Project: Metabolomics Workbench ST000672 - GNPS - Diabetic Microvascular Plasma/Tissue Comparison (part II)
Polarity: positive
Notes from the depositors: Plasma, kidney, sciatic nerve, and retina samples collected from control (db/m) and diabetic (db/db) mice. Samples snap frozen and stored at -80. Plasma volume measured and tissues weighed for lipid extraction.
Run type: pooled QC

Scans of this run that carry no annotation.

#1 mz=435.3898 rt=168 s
++++ (>50%): m/z 435.3959
++ (5-20%): m/z 84.0830, 123.1133, 352.1954, 362.3104
+ (<5%): m/z 59.0624, 85.0432, 88.1135, 127.0835

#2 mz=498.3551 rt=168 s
++++ (>50%): m/z 466.3293
+++ (20-50%): m/z 294.3126
++ (5-20%): m/z 216.0637, 312.3278, 372.9715, 448.3207
+ (<5%): m/z 344.9340, 392.2930

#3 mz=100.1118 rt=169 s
++++ (>50%): m/z 55.0573, 83.0876, 100.1143
+ (<5%): m/z 53.0421

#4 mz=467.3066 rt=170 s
++++ (>50%): m/z 295.3196
+++ (20-50%): m/z 313.3309, 449.3218
++ (5-20%): m/z 294.3171, 312.3270, 393.2962, 424.2932
+ (<5%): m/z 155.0122

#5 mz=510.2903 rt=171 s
++++ (>50%): m/z 510.2935
+++ (20-50%): m/z 449.2450
++ (5-20%): m/z 104.1085, 167.9802, 184.0733, 493.4053
+ (<5%): m/z 86.0969, 125.0030, 166.0586, 184.0899, 185.9951, 386.9635, 467.2542, 492.3465, 493.3822, 508.7627

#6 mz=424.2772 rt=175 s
++++ (>50%): m/z 239.1483, 424.2772
+++ (20-50%): m/z 407.3384
++ (5-20%): m/z 89.0589, 133.0873, 237.1473, 266.1497, 281.1382, 308.2930, 323.2099, 323.2323, 325.2923, 353.3474, 407.2442, 407.2770, 422.2535
+ (<5%): m/z 222.1304, 383.2555

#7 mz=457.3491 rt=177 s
++++ (>50%): m/z 457.3491
+ (<5%): m/z 59.0626, 88.1112, 132.1358, 274.9463, 285.1650, 323.2146, 323.2400, 383.2044, 397.2265, 397.2867, 422.0594, 439.3169

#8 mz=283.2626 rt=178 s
++++ (>50%): m/z 114.9661, 171.0246, 241.1633, 265.2621
+++ (20-50%): m/z 102.9694, 139.0119, 162.9891, 196.1410, 227.1957, 247.2341
++ (5-20%): m/z 71.0919, 81.0702, 110.0603, 140.0694, 140.0764, 222.8071, 222.9198, 247.2444

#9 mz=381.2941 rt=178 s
++++ (>50%): m/z 381.2998
++ (5-20%): m/z 172.9442, 231.9723, 260.9590, 363.1458
+ (<5%): m/z 102.1277, 154.9544, 172.9717, 214.9798, 214.9918, 321.2055

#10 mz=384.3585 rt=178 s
++++ (>50%): m/z 59.0631, 102.1301, 324.2288
+++ (20-50%): m/z 88.1141, 255.1273, 367.2620
++ (5-20%): m/z 73.0313, 100.1119, 123.1151, 227.1246, 227.1329, 260.9513, 288.9365, 318.9985, 326.3113, 349.3141, 367.2834, 367.3700

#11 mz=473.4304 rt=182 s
++++ (>50%): m/z 88.1124, 473.4299
++ (5-20%): m/z 413.2657
+ (<5%): m/z 88.0771

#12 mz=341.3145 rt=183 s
++++ (>50%): m/z 323.2258
+++ (20-50%): m/z 59.0638, 296.2921
++ (5-20%): m/z 88.1097, 152.0662, 165.0716, 169.1109, 215.0242, 247.0493, 323.2509
+ (<5%): m/z 169.0916, 229.0407, 243.1189, 303.2702, 324.1818

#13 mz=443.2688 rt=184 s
++++ (>50%): m/z 323.2255
+++ (20-50%): m/z 309.2107, 383.2451
++ (5-20%): m/z 383.2821

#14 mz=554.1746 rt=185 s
++++ (>50%): m/z 355.0701, 371.1010
+++ (20-50%): m/z 223.0634, 266.9963, 554.1747
++ (5-20%): m/z 207.0362, 281.0536, 537.1437
+ (<5%): m/z 191.0039, 339.0367, 519.1184, 537.3910

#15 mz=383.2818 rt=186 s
++++ (>50%): m/z 323.2246
+ (<5%): m/z 341.2361

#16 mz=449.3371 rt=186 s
++++ (>50%): m/z 449.3337
+++ (20-50%): m/z 59.0630, 367.2833, 389.2470
++ (5-20%): m/z 104.9967, 389.2584
+ (<5%): m/z 356.0735, 376.3012

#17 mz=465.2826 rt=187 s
++++ (>50%): m/z 405.2301
+++ (20-50%): m/z 323.2267
++ (5-20%): m/z 383.2427
+ (<5%): m/z 257.0378, 364.2469, 380.1950, 418.3652, 430.2530, 465.2837

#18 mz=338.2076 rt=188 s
++++ (>50%): m/z 233.1560, 280.1037
+++ (20-50%): m/z 255.1445, 321.2097
++ (5-20%): m/z 55.0571, 84.0810, 194.0958

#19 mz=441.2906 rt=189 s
++++ (>50%): m/z 323.2242
++ (5-20%): m/z 322.2261, 340.2053, 381.2724, 383.2459, 383.2671, 383.3169, 441.2922

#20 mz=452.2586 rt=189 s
++++ (>50%): m/z 367.2794, 452.2554
+++ (20-50%): m/z 107.9671, 239.1492, 351.3138
+ (<5%): m/z 323.2239

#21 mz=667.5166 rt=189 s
++++ (>50%): m/z 667.5181
+++ (20-50%): m/z 309.2110
++ (5-20%): m/z 323.2265, 607.4977
+ (<5%): m/z 383.2499, 649.5028

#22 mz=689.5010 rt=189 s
++++ (>50%): m/z 629.4747
+++ (20-50%): m/z 689.5030
++ (5-20%): m/z 405.2335
+ (<5%): m/z 345.2166

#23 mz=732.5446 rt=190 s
++++ (>50%): m/z 732.5473
+++ (20-50%): m/z 672.5101
++ (5-20%): m/z 184.0740, 547.3217, 691.4899
+ (<5%): m/z 184.0964, 313.1880, 387.1800, 447.2664, 448.2699, 612.4863, 612.5265, 667.5057, 667.5266, 672.4066, 672.4523, 672.5517, 714.4637

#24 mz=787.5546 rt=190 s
++++ (>50%): m/z 443.2654, 787.5601
+++ (20-50%): m/z 309.2093, 727.5398
++ (5-20%): m/z 367.2826, 383.2476, 653.5054, 667.5145
+ (<5%): m/z 401.2595, 503.1912, 503.3059, 635.4799

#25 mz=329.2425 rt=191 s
++++ (>50%): m/z 329.2422
+++ (20-50%): m/z 98.9859
++ (5-20%): m/z 174.9950, 252.9973
+ (<5%): m/z 59.0593, 62.0637, 80.9777, 175.0082, 176.9937, 250.9946, 294.2119, 312.3158

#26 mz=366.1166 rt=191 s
++++ (>50%): m/z 279.0879, 324.1923, 366.1132
+++ (20-50%): m/z 88.1124, 88.1197, 279.1096
++ (5-20%): m/z 84.0823

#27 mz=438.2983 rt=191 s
++++ (>50%): m/z 169.0264, 421.2697
+++ (20-50%): m/z 438.2967
++ (5-20%): m/z 113.0005

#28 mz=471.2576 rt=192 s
++++ (>50%): m/z 328.2895, 471.2542
+++ (20-50%): m/z 436.2909
++ (5-20%): m/z 327.2935, 413.2529, 413.2682, 454.2888, 454.3094

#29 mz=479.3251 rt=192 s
++++ (>50%): m/z 479.3260
++ (5-20%): m/z 59.0625, 88.1143, 89.1158, 309.2082
+ (<5%): m/z 383.2626, 392.2241, 419.1779, 419.2169, 461.1660

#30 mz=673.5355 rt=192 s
++++ (>50%): m/z 329.2417, 673.5335
+++ (20-50%): m/z 367.2815, 613.5049
+ (<5%): m/z 389.2613
